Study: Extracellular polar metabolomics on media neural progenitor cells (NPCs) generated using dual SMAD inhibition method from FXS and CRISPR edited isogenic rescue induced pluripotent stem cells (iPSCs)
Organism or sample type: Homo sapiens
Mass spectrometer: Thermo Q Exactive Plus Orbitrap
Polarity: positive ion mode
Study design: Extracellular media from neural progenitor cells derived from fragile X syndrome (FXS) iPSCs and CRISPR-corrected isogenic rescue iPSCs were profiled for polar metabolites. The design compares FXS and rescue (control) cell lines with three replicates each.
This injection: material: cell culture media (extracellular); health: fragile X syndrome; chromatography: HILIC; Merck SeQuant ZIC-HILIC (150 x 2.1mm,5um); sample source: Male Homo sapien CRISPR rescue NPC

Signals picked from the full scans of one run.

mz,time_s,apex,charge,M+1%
319.160,203,1.2e5,-,-
139.098,203,1.1e5,-,-
118.091,203,9.4e4,-,-
122.086,203,7.5e4,-,-
193.108,203,6.9e4,-,-
106.053,203,5.7e4,-,-
178.130,204,3.0e5,-,-
263.096,204,1.3e5,-,-
130.050,204,7.7e4,-,-
178.133,206,2.6e5,-,-
170.117,206,1.1e5,-,-
112.076,206,8.0e4,-,-
197.103,206,6.1e4,-,-
161.071,206,6.0e4,-,-
169.072,207,1.5e5,-,-
140.070,207,1.1e5,-,-
177.139,207,9.5e4,-,-
100.051,207,5.4e4,-,-
72.045,209,6.7e4,-,-
193.154,209,5.7e4,-,-
195.088,209,5.0e4,-,-
125.082,212,1.7e5,-,-
184.097,212,6.9e4,-,-
143.081,213,3.5e5,-,-
178.115,213,3.5e5,-,-
106.086,213,2.8e5,-,-
116.143,213,9.6e4,-,-
210.123,213,6.9e4,-,-
144.138,213,6.5e4,-,-
180.129,215,2.7e5,-,-
210.079,215,2.3e5,-,-
112.039,215,2.1e5,-,-
247.057,215,1.2e5,-,-
189.113,215,1.1e5,-,-
160.062,215,1.1e5,-,-
185.128,215,8.5e4,-,-
192.088,215,6.1e4,-,-
207.123,215,5.8e4,-,-
128.126,216,2.2e5,-,-
87.056,216,1.2e5,-,-
